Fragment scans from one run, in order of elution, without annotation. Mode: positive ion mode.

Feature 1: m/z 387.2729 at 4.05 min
ProductMz, RelativeIntensity
387.2769, 100
341.1223, 13
305.1205, 12
296.0046, 9
330.9868, 8
339.0022, 7
296.1724, 7
368.2595, 7
158.8716, 6
221.9726, 6
229.0716, 6
314.0007, 6
145.0058, 6
161.9967, 6

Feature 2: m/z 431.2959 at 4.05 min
ProductMz, RelativeIntensity
431.2990, 100
248.8741, 8
421.4478, 7
386.7425, 7
249.9526, 7
338.0583, 6
292.1466, 6
388.9693, 6
399.2532, 6
290.9823, 6
265.0007, 5
261.9974, 5
335.9515, 5
210.9705, 4

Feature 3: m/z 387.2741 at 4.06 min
ProductMz, RelativeIntensity
387.2717, 100
177.2144, 11
344.1416, 11
177.0165, 10
253.8797, 10
211.9714, 9
245.9978, 9
293.0316, 9
377.0583, 9
129.0993, 8
293.9987, 8
245.1925, 8
268.9475, 8
191.0721, 7

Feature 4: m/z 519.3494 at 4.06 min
ProductMz, RelativeIntensity
519.3492, 100
507.4949, 15
348.9138, 9
348.3927, 7
184.0717, 6
355.1376, 6
351.7110, 6
244.9216, 6
349.1494, 6
227.0086, 6
414.0612, 6
83.0226, 6
350.9510, 6
478.8684, 6

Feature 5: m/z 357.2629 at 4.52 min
ProductMz, RelativeIntensity
357.2606, 100
355.2405, 12
283.0289, 4
256.9821, 3
303.9741, 3
194.9842, 3
266.9743, 3
167.0256, 3
293.9164, 3
258.9492, 3
355.2072, 2
240.8829, 2
319.1955, 2
162.9714, 2

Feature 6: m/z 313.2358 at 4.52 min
ProductMz, RelativeIntensity
313.2342, 100
240.9410, 15
277.0223, 15
284.1654, 15
278.9211, 14
293.9325, 12
177.0161, 11
150.0574, 11
211.0266, 11
223.0517, 11
267.1128, 11
236.8893, 10
254.7991, 10
276.2058, 10

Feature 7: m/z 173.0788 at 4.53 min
ProductMz, RelativeIntensity
173.0776, 100
131.9293, 16
132.0032, 15
149.9430, 11
113.0211, 9
167.9520, 9
109.9154, 7
151.0187, 5
154.9690, 4
164.9851, 4
155.1432, 3

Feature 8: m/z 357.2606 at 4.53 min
ProductMz, RelativeIntensity
357.2606, 100
355.2415, 6
242.8919, 4
335.0208, 4
277.0915, 3
347.7698, 3
177.0172, 3
316.9899, 3
331.8802, 3
129.0483, 2
123.0796, 2
156.9821, 2
222.0250, 2
228.0908, 2

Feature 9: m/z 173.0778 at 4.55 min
ProductMz, RelativeIntensity
173.0785, 100
150.0120, 12
131.9320, 12
167.9854, 7
152.9895, 6
128.0659, 6
148.9761, 5
163.9710, 5
149.9389, 5
139.9834, 4
155.9768, 4

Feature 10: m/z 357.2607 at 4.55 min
ProductMz, RelativeIntensity
357.2607, 100
355.2445, 10
167.0242, 6
314.1818, 6
193.1336, 5
201.9781, 5
165.1338, 5
224.9768, 5
241.9681, 5
257.0478, 4
289.1104, 4
291.0636, 4
272.9438, 4
310.0840, 4

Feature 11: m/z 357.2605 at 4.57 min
ProductMz, RelativeIntensity
357.2574, 100
331.1896, 8
177.0209, 6
157.0149, 6
322.9052, 6
290.9099, 5
317.1128, 5
333.1258, 5
355.3026, 4
291.9429, 4
270.8646, 4
339.2156, 3
338.2107, 3
332.8757, 3

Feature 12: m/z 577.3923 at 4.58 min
ProductMz, RelativeIntensity
577.3950, 100
526.5125, 10
153.1582, 7
512.9888, 7
231.1250, 7
194.9051, 7
531.7515, 7
542.5000, 6
317.0248, 6
531.4900, 6
270.2505, 6
367.8753, 6
505.4312, 6
118.9161, 6

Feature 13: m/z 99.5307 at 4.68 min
ProductMz, RelativeIntensity
87.0043, 100
96.0086, 97
88.0295, 24
90.0113, 23
78.9940, 22

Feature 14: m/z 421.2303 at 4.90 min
ProductMz, RelativeIntensity
421.2347, 100
419.1805, 19
276.9765, 19
100.0459, 17
237.0153, 16
312.9732, 15
356.0324, 15
255.9173, 13
330.0317, 12
260.9945, 12
401.2651, 11
146.9877, 11
203.0417, 11
103.8807, 11

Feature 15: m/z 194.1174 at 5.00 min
ProductMz, RelativeIntensity
194.1190, 100
135.0421, 33
170.9524, 20
174.0068, 15
167.0710, 13
152.1276, 12
169.9487, 10
149.0086, 8
184.1989, 8
89.0604, 8
151.0924, 8

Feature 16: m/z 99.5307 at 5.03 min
ProductMz, RelativeIntensity
99.5314, 100
79.0169, 81
96.0097, 75

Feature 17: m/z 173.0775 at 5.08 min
ProductMz, RelativeIntensity
173.0772, 100
150.0131, 14
131.9286, 11
141.0655, 7
148.9769, 6
130.0610, 5
165.1257, 5
150.9407, 5
149.0155, 5
154.9636, 4
155.9528, 4
149.9760, 3
157.1990, 2

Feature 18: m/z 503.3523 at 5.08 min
ProductMz, RelativeIntensity
503.3536, 100
167.8436, 4
350.8648, 4
259.0066, 3
392.8264, 3
335.1266, 3
306.9177, 3
420.0266, 3
437.1838, 3
452.0854, 3
274.9519, 3
302.9074, 2
398.9306, 2
325.9299, 2

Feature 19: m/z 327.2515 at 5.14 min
ProductMz, RelativeIntensity
327.2500, 100
178.9823, 12
200.0379, 12
201.9447, 12
91.0543, 10
125.0343, 8
163.0110, 8
279.1534, 8
294.1568, 8
304.1782, 8
303.2797, 8
307.2151, 8
95.0450, 7
275.9443, 7

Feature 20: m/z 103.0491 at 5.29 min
ProductMz, RelativeIntensity
97.0274, 100
88.0230, 82
79.0179, 34
99.0255, 7
100.0315, 5
90.0218, 5
89.9713, 5
79.8710, 3
98.8695, 2
99.0981, 2
88.0572, 2

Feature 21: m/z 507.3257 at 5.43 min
ProductMz, RelativeIntensity
507.3290, 100
443.1051, 15
296.0175, 11
227.0463, 9
278.9547, 9
503.2038, 9
266.7148, 8
395.4133, 8
440.0442, 8
505.2831, 8
400.1500, 8
391.8623, 8
306.9326, 7
339.1101, 7

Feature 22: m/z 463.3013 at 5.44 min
ProductMz, RelativeIntensity
463.3010, 100
458.1692, 14
235.0196, 9
228.9583, 8
381.9973, 8
358.3984, 8
391.1495, 7
437.1917, 7
356.8658, 7
386.9549, 7
250.8936, 6
97.0261, 6
400.8689, 6
250.7992, 6

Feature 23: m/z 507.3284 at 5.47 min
ProductMz, RelativeIntensity
507.3326, 100
387.1181, 15
135.0040, 12
450.8471, 11
204.8966, 11
439.1612, 10
207.0965, 10
384.0356, 9
246.9856, 9
295.0300, 9
171.8985, 9
421.2024, 9
455.8090, 9
283.1786, 8

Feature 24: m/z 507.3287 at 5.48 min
ProductMz, RelativeIntensity
507.3313, 100
435.1665, 16
465.5661, 15
403.0099, 14
144.0766, 13
505.3315, 13
202.0101, 12
502.1898, 12
295.1090, 11
449.8060, 10
378.9291, 10
450.8678, 10
497.1166, 10
328.9353, 9

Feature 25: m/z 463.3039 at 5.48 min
ProductMz, RelativeIntensity
463.3015, 100
277.8234, 9
222.8797, 8
335.3267, 8
458.1730, 8
189.0838, 7
292.8314, 7
274.9574, 6
461.7147, 6
107.0608, 6
355.1965, 6
430.8195, 6
180.9541, 6
238.8912, 6

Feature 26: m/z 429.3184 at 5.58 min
ProductMz, RelativeIntensity
429.3172, 100
385.8915, 9
371.1623, 8
345.1628, 7
119.0841, 7
232.9260, 6
393.0950, 6
356.4349, 6
104.1059, 6
349.9841, 6
426.9469, 6
226.8974, 5
80.9491, 5
368.0822, 4

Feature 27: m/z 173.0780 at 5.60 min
ProductMz, RelativeIntensity
173.0775, 100
131.9300, 25
150.0115, 12
161.9945, 11
160.0899, 8
149.9348, 5

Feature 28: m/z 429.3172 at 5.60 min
ProductMz, RelativeIntensity
429.3188, 100
279.0078, 11
406.9432, 9
173.9035, 9
267.1319, 7
333.6570, 7
80.9483, 7
154.9455, 6
176.9874, 6
269.0690, 6
313.2128, 6
364.2459, 6
366.8741, 5
419.9979, 5

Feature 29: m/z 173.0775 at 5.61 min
ProductMz, RelativeIntensity
173.0745, 100
150.0112, 25
149.9404, 17
137.1001, 10
124.9560, 8
130.0557, 8
132.9672, 5

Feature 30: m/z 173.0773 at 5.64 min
ProductMz, RelativeIntensity
173.0795, 100
149.9396, 32
131.9322, 17
160.9868, 9
155.9712, 8
150.0142, 8
109.9393, 7
149.8956, 7
151.9366, 7
117.9521, 6

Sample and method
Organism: Mus musculus
Mass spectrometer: maXis
Health: autism spectrum disorder model
Project: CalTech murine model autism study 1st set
